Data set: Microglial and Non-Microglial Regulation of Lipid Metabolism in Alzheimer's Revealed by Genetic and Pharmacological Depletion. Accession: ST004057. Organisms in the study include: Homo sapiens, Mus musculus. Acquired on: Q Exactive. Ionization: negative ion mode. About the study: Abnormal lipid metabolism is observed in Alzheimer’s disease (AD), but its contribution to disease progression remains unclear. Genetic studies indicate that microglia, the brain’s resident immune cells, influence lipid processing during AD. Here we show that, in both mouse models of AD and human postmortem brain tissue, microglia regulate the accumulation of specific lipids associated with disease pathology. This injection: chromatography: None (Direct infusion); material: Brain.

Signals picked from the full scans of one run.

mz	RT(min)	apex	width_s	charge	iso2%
852.502	2.48	2.0e4	9	-	-
919.936	2.48	1.9e4	5	-	-
832.540	2.49	2.5e4	4	-	-
819.609	2.49	2.5e4	19	-	-
641.524	2.49	2.0e4	5	-	-
621.353	2.49	1.8e4	7	-	-
626.948	2.51	3.6e4	17	-	-
625.941	2.52	3.3e4	12	-	-
975.916	2.52	2.8e4	3	-	-
726.941	2.52	2.8e4	5	-	-
838.536	2.53	3.3e4	17	-	-
858.923	2.53	3.0e4	16	-	-
760.582	2.53	2.4e4	8	-	-
650.400	2.53	2.0e4	6	-	-
889.668	2.54	2.3e4	4	-	-
810.595	2.54	2.2e4	3	-	-
872.670	2.54	1.6e4	5	-	-
852.603	2.55	1.9e4	5	-	-
628.380	2.56	2.2e4	5	-	-
780.583	2.56	2.2e4	6	-	-
632.445	2.56	1.9e4	5	-	-
953.835	2.57	2.5e4	13	-	-
715.566	2.58	3.7e4	4	-	-
884.941	2.58	2.6e4	9	-	-
620.958	2.58	2.3e4	7	-	-
807.569	2.58	2.1e4	21	-	-
736.947	2.59	4.0e4	14	-	-
741.500	2.59	3.7e4	12	-	-
876.524	2.59	3.4e4	7	-	-
971.922	2.59	1.8e4	3	-	-
818.579	2.60	3.6e4	23	-	-
832.541	2.60	2.7e4	8	-	-
848.561	2.62	5.6e4	6	1	104
902.634	2.62	4.1e4	11	-	-
834.575	2.62	3.3e4	27	-	-
718.536	2.62	2.7e4	5	-	-
633.500	2.62	2.5e4	9	-	-
857.535	2.62	2.3e4	5	-	-
752.555	2.63	4.3e4	6	-	-
821.606	2.63	3.8e4	6	-	-
880.607	2.63	3.7e4	13	-	-
818.605	2.63	3.6e4	6	-	-
772.581	2.63	3.5e4	18	-	-
760.484	2.63	3.5e4	14	-	-
791.596	2.63	3.0e4	5	-	-
874.603	2.63	2.9e4	8	-	-
851.522	2.63	2.9e4	4	-	-
684.471	2.63	2.3e4	8	-	-
758.566	2.63	2.3e4	7	-	-
746.556	2.63	3.6e4	13	-	-
849.592	2.63	3.5e4	4	-	-
632.507	2.63	3.1e4	12	-	-
890.680	2.63	3.0e4	6	-	-
889.667	2.63	2.8e4	4	-	-
814.514	2.63	2.7e4	21	-	-
579.445	2.63	2.7e4	13	-	-
659.516	2.63	2.4e4	21	-	-
675.938	2.64	5.0e4	18	-	-
893.617	2.64	4.8e4	5	-	-
795.592	2.64	4.4e4	8	-	-
866.500	2.64	4.0e4	3	-	-
886.503	2.64	3.9e4	7	-	-
525.956	2.64	3.5e4	5	-	-
898.504	2.64	3.5e4	18	-	-
693.442	2.64	3.4e4	4	-	-
874.649	2.64	3.1e4	15	-	-
738.518	2.64	3.0e4	3	-	-
572.478	2.64	3.0e4	23	-	-
780.581	2.64	2.9e4	4	-	-
689.482	2.64	2.9e4	18	-	-
549.317	2.64	2.8e4	13	-	-
604.513	2.64	2.5e4	19	-	-
848.540	2.64	2.4e4	7	-	-
852.638	2.64	2.2e4	8	-	-
861.545	2.65	3.8e4	6	-	-
759.937	2.65	3.5e4	3	-	-
879.497	2.65	3.0e4	9	-	-
783.567	2.65	3.0e4	9	-	-
721.500	2.69	3.8e4	24	-	-
641.524	2.69	2.1e4	4	-	-
532.295	2.70	3.0e4	21	-	-
590.497	2.70	2.1e4	4	-	-
582.434	2.70	2.1e4	9	-	-
819.609	2.70	2.1e4	15	-	-
768.456	2.70	1.7e4	4	-	-
786.943	2.71	1.9e4	9	-	-
838.935	2.73	2.8e4	18	-	-
819.570	2.73	1.8e4	11	-	-
878.493	2.74	5.0e4	14	-	-
870.617	2.74	3.1e4	18	-	-
820.849	2.74	2.6e4	3	-	-
916.506	2.74	2.3e4	10	-	-
850.567	2.75	5.5e4	2	-	-
908.636	2.75	5.5e4	6	-	-
851.522	2.75	3.6e4	7	-	-
744.410	2.75	3.3e4	4	-	-
545.318	2.75	3.2e4	10	-	-
668.960	2.75	3.0e4	15	-	-
890.680	2.75	2.9e4	9	-	-
802.493	2.75	2.5e4	3	-	-
776.938	2.75	2.5e4	5	-	-
732.551	2.75	2.4e4	4	-	-
857.535	2.75	2.4e4	11	-	-
628.379	2.75	2.4e4	10	-	-
846.616	2.75	2.4e4	6	-	-
734.951	2.75	2.2e4	4	-	-
676.944	2.75	2.1e4	5	-	-
818.950	2.75	2.1e4	5	-	-
773.585	2.75	1.9e4	3	-	-
746.408	2.76	2.2e4	4	-	-
836.940	2.76	1.9e4	6	-	-
878.634	2.76	1.9e4	3	-	-
918.925	2.78	2.6e4	8	-	-
776.478	2.78	2.1e4	4	-	-
652.949	2.78	1.9e4	12	-	-
621.353	2.78	1.6e4	6	-	-
876.931	2.79	2.6e4	6	-	-
760.483	2.79	2.3e4	18	-	-
633.501	2.79	2.3e4	6	-	-
753.560	2.80	3.3e4	7	-	-
794.503	2.80	2.8e4	6	-	-
908.920	2.80	2.5e4	7	-	-
821.606	2.80	2.1e4	14	3	-
655.504	2.80	2.1e4	5	-	-
783.529	2.81	3.0e4	9	-	-
738.536	2.81	2.1e4	6	-	-
843.589	2.82	3.5e4	7	-	-
880.608	2.82	3.4e4	8	-	-
596.353	2.82	2.0e4	5	-	-
872.670	2.82	1.8e4	4	-	-
887.607	2.83	4.7e4	5	-	-
849.571	2.83	2.5e4	3	-	-
793.546	2.83	2.4e4	8	-	-
851.588	2.83	2.0e4	9	-	-
770.566	2.83	2.4e4	6	-	-
714.504	2.83	2.4e4	5	-	-
822.629	2.83	2.0e4	13	-	-
910.934	2.83	1.7e4	8	-	-
621.286	2.83	1.6e4	7	-	-
654.556	2.83	1.6e4	7	-	-
838.632	2.84	4.1e4	5	-	-
718.525	2.84	3.2e4	6	-	-
791.596	2.84	2.7e4	5	-	-
744.410	2.84	2.6e4	5	-	-
820.639	2.84	2.5e4	4	-	-
858.548	2.84	2.5e4	13	-	-
838.517	2.84	2.4e4	7	-	-
781.569	2.84	2.3e4	10	-	-
876.932	2.84	2.2e4	5	-	-
782.602	2.84	2.2e4	7	-	-
879.496	2.84	2.1e4	14	-	-
866.514	2.84	2.0e4	25	-	-
807.608	2.84	2.0e4	2	-	-
834.483	2.84	1.9e4	5	-	-
656.572	2.84	1.9e4	14	-	-
888.502	2.84	1.7e4	6	-	-
840.638	2.84	1.6e4	4	-	-
565.366	2.86	2.1e4	22	-	-
620.942	2.87	1.5e4	6	-	-
538.956	2.87	1.5e4	4	-	-
658.429	2.87	1.2e4	3	-	-
971.921	2.87	1.0e4	5	-	-
680.571	2.89	2.0e4	9	-	-
629.373	2.89	1.9e4	4	-	-
886.504	2.89	1.6e4	9	-	-
847.576	2.89	1.0e4	4	-	-
754.512	2.90	2.9e4	13	-	-
632.445	2.90	2.4e4	13	-	-
770.424	2.90	2.3e4	4	-	-
783.567	2.90	1.6e4	3	-	-
776.398	2.90	1.3e4	3	-	-
776.495	2.91	1.5e4	13	-	-
800.562	2.92	2.6e4	12	-	-
542.949	2.93	2.1e4	10	-	-
654.556	2.93	1.9e4	3	-	-
535.230	2.93	1.1e4	6	-	-
810.557	2.93	1.1e4	4	-	-
874.649	2.94	2.8e4	6	-	-
818.579	2.94	2.2e4	8	-	-
626.524	2.94	2.1e4	4	-	-
832.539	2.95	2.8e4	5	-	-
858.923	2.95	2.6e4	2	-	-
878.636	2.95	2.5e4	5	-	-
835.572	2.95	2.1e4	9	-	-
590.497	2.95	1.7e4	14	-	-
814.513	2.95	1.6e4	5	-	-
569.439	2.95	1.5e4	6	-	-
582.434	2.95	1.3e4	6	-	-
794.493	2.95	1.1e4	5	-	-
875.924	2.96	2.6e4	8	-	-
658.430	2.96	1.5e4	2	-	-
768.455	2.96	1.1e4	7	-	-
579.445	2.97	1.8e4	4	-	-
834.483	2.97	1.6e4	5	-	-
810.594	2.97	1.6e4	7	-	-
539.261	2.97	1.3e4	12	-	-
734.951	2.97	1.1e4	6	-	-
786.847	2.98	1.8e4	13	-	-
876.932	2.98	1.3e4	15	-	-
621.285	2.99	1.1e4	10	-	-
511.370	2.99	8.6e3	5	-	-
780.511	3.00	4.4e4	8	-	-
852.638	3.00	1.5e4	5	-	-
780.581	3.00	1.3e4	5	-	-
807.608	3.00	1.1e4	5	-	-
795.530	3.01	2.6e4	5	-	-
795.593	3.01	1.9e4	12	-	-
620.942	3.01	1.8e4	5	-	-
782.543	3.01	1.3e4	5	-	-
784.948	3.01	1.2e4	13	-	-
670.939	3.02	1.5e4	10	-	-
884.941	3.04	1.7e4	4	-	-
658.434	3.04	1.5e4	3	-	-
938.929	3.04	1.0e4	5	-	-
638.949	3.04	2.5e4	6	-	-
918.925	3.04	2.4e4	16	-	-
821.932	3.04	1.4e4	5	-	-
851.522	3.04	1.4e4	7	-	-
820.538	3.04	1.4e4	6	-	-
814.513	3.04	1.4e4	3	-	-
786.927	3.04	1.3e4	8	-	-
818.933	3.04	1.2e4	4	-	-
720.952	3.04	9.2e3	4	-	-
926.927	3.05	2.4e4	2	-	-
718.956	3.05	2.0e4	6	-	-
852.838	3.05	1.9e4	10	-	-
538.956	3.05	1.6e4	2	-	-
783.568	3.05	1.1e4	5	-	-
820.849	3.05	1.1e4	3	-	-
775.931	3.07	1.2e4	6	-	-
892.925	3.08	1.7e4	10	-	-
864.613	3.08	7.6e3	4	-	-
654.556	3.09	1.3e4	7	-	-
718.524	3.09	1.3e4	6	-	-
619.285	3.09	1.3e4	3	-	-
528.447	3.09	1.2e4	5	-	-
535.230	3.09	1.1e4	7	-	-
714.503	3.09	9.7e3	6	-	-
641.524	3.09	8.9e3	5	-	-
833.543	3.11	8.4e3	4	-	-
835.573	3.11	7.3e3	3	-	-
893.617	3.11	1.2e4	4	-	-
822.629	3.11	1.2e4	11	-	-
836.922	3.11	1.1e4	7	-	-
629.373	3.11	1.0e4	4	-	-
913.575	3.11	8.7e3	4	-	-
568.966	3.12	1.6e4	7	-	-
805.592	3.12	1.2e4	3	-	-
569.440	3.12	1.1e4	8	-	-
848.540	3.12	1.0e4	3	-	-
817.551	3.12	9.5e3	4	-	-
842.929	3.13	1.8e4	15	-	-
776.939	3.13	1.1e4	4	-	-
826.935	3.13	1.0e4	8	-	-
836.940	3.14	1.0e4	8	-	-
583.427	3.14	9.4e3	6	-	-
620.942	3.17	1.6e4	9	-	-
872.516	3.17	1.5e4	17	-	-
861.544	3.17	1.3e4	12	-	-
655.504	3.17	1.2e4	6	-	-
821.932	3.17	1.2e4	10	-	-
802.493	3.17	1.1e4	8	-	-
820.849	3.17	1.0e4	7	-	-
545.318	3.18	1.8e4	13	-	-
715.565	3.18	1.7e4	12	-	-
736.947	3.18	1.7e4	10	-	-
820.639	3.18	1.6e4	8	-	-
868.539	3.18	1.4e4	23	-	-
814.513	3.18	1.4e4	6	-	-
638.949	3.18	1.4e4	4	-	-
633.501	3.18	1.3e4	14	-	-
506.322	3.18	1.3e4	4	-	-
640.343	3.18	1.2e4	8	-	-
579.445	3.18	1.1e4	3	-	-
781.513	3.19	2.0e4	11	-	-
825.928	3.19	1.6e4	7	-	-
822.524	3.19	1.4e4	5	-	-
802.938	3.19	1.3e4	4	-	-
709.940	3.19	1.2e4	7	-	-
834.483	3.19	1.2e4	4	-	-
582.434	3.19	1.1e4	14	-	-
786.927	3.20	1.4e4	8	-	-
692.484	3.20	1.4e4	4	-	-
628.379	3.20	1.3e4	9	-	-
596.354	3.20	1.2e4	5	-	-
736.527	3.20	1.1e4	11	-	-
820.946	3.20	8.1e3	4	-	-
976.925	3.21	1.4e4	4	-	-
872.670	3.21	1.2e4	5	-	-
794.494	3.21	1.2e4	18	-	-
796.596	3.21	8.0e3	6	-	-
641.524	3.22	1.2e4	7	-	-
654.556	3.22	7.8e3	4	-	-
778.534	3.23	7.2e3	5	-	-
831.627	3.24	1.2e4	7	-	-
759.470	3.24	9.8e3	5	-	-
838.517	3.24	9.2e3	8	-	-
568.966	3.25	1.1e4	3	-	-
680.572	3.28	9.4e3	3	-	-
810.596	3.29	1.3e4	3	-	-
834.484	3.29	1.2e4	3	-	-
628.379	3.29	1.1e4	2	-	-
836.940	3.30	1.0e4	7	-	-
711.449	3.30	7.2e3	4	-	-
876.618	3.31	5.7e4	3	1	-
823.559	3.31	5.7e4	3	-	-
780.511	3.31	5.7e4	5	-	-
858.618	3.31	5.5e4	6	1	-
654.944	3.31	5.5e4	6	-	-
867.545	3.31	5.2e4	4	-	-
627.376	3.31	4.9e4	6	-	-
840.562	3.31	4.9e4	2	-	-
876.665	3.31	4.7e4	4	-	-
737.532	3.31	4.3e4	6	-	-
839.635	3.31	4.1e4	8	-	-
817.611	3.31	4.1e4	8	-	-
793.553	3.31	4.0e4	3	-	-
887.606	3.31	4.0e4	3	-	-
660.539	3.31	3.8e4	5	-	-
838.536	3.31	3.8e4	5	-	-
878.493	3.31	3.8e4	9	1	-
819.546	3.31	3.7e4	4	-	-
752.555	3.31	3.7e4	5	-	-
892.613	3.31	3.7e4	4	1	-
834.568	3.31	3.6e4	3	-	-
772.578	3.31	3.3e4	4	-	-
702.541	3.31	3.2e4	7	-	-
734.530	3.31	3.1e4	8	-	-
830.624	3.31	3.1e4	4	-	-
559.949	3.31	3.1e4	3	-	-
809.587	3.31	3.0e4	8	-	-
721.500	3.31	2.8e4	5	-	-
850.566	3.31	2.7e4	4	-	-
819.609	3.31	2.6e4	2	-	-
781.556	3.31	2.6e4	7	-	-
834.575	3.31	2.5e4	3	-	-
820.539	3.31	2.5e4	5	-	-
809.562	3.31	2.3e4	3	-	-
851.523	3.31	2.2e4	6	-	-
760.582	3.31	2.2e4	5	-	-
794.504	3.31	2.2e4	6	-	-
714.503	3.31	2.2e4	3	-	-
791.596	3.31	2.0e4	4	-	-
807.569	3.31	1.9e4	7	-	-
795.593	3.31	1.8e4	4	-	-
531.302	3.31	1.8e4	4	-	-
859.658	3.31	1.7e4	7	-	-
590.497	3.31	1.7e4	7	-	-
626.525	3.31	1.6e4	6	-	-
925.921	3.31	1.6e4	6	-	-
830.588	3.31	1.5e4	4	-	-
732.551	3.31	1.5e4	6	-	-
768.455	3.31	1.5e4	16	-	-
655.504	3.31	1.4e4	9	-	-
611.093	3.31	1.4e4	4	-	-
802.571	3.31	1.4e4	10	-	-
681.500	3.31	1.3e4	4	-	-
782.603	3.31	1.3e4	10	-	-
800.477	3.32	5.7e4	3	-	-
755.575	3.32	5.2e4	6	-	-
683.467	3.32	4.7e4	2	-	-
740.496	3.32	4.5e4	4	-	-
892.641	3.32	4.3e4	3	-	-
842.586	3.32	4.2e4	3	1	-
831.522	3.32	4.1e4	8	-	-
730.562	3.32	3.3e4	4	-	-
848.561	3.32	3.2e4	3	-	-
558.330	3.32	3.0e4	8	-	-
770.566	3.32	2.7e4	5	-	-
800.562	3.32	2.7e4	5	-	-
834.602	3.32	2.6e4	4	-	-
845.606	3.32	2.5e4	5	-	-
581.291	3.32	2.5e4	2	-	-
820.602	3.32	2.3e4	4	-	-
746.407	3.32	2.2e4	3	-	-
633.500	3.32	2.0e4	4	-	-
579.445	3.32	1.9e4	13	-	-
754.548	3.32	1.7e4	8	-	-
621.353	3.32	1.7e4	5	-	-
568.264	3.32	1.6e4	6	-	-
629.373	3.32	1.4e4	5	-	-
958.916	3.32	1.4e4	3	-	-
760.525	3.32	1.1e4	4	-	-
802.494	3.33	1.2e4	9	-	-
914.498	3.34	1.0e4	3	-	-
848.518	3.34	1.0e4	8	-	-
569.439	3.34	9.1e3	6	-	-
778.533	3.34	9.0e3	5	-	-
692.483	3.35	1.3e4	5	-	-
748.545	3.35	1.0e4	4	-	-
833.624	3.35	6.9e3	4	-	-
744.410	3.36	2.7e4	5	-	-
916.507	3.37	1.8e4	9	-	-
855.933	3.38	1.2e4	6	-	-
755.551	3.38	6.8e3	5	-	-
818.542	3.38	5.7e4	4	-	-
763.521	3.38	5.0e4	6	-	-
881.513	3.38	4.8e4	7	-	-
822.536	3.38	4.4e4	4	-	-
850.520	3.38	4.3e4	4	-	-
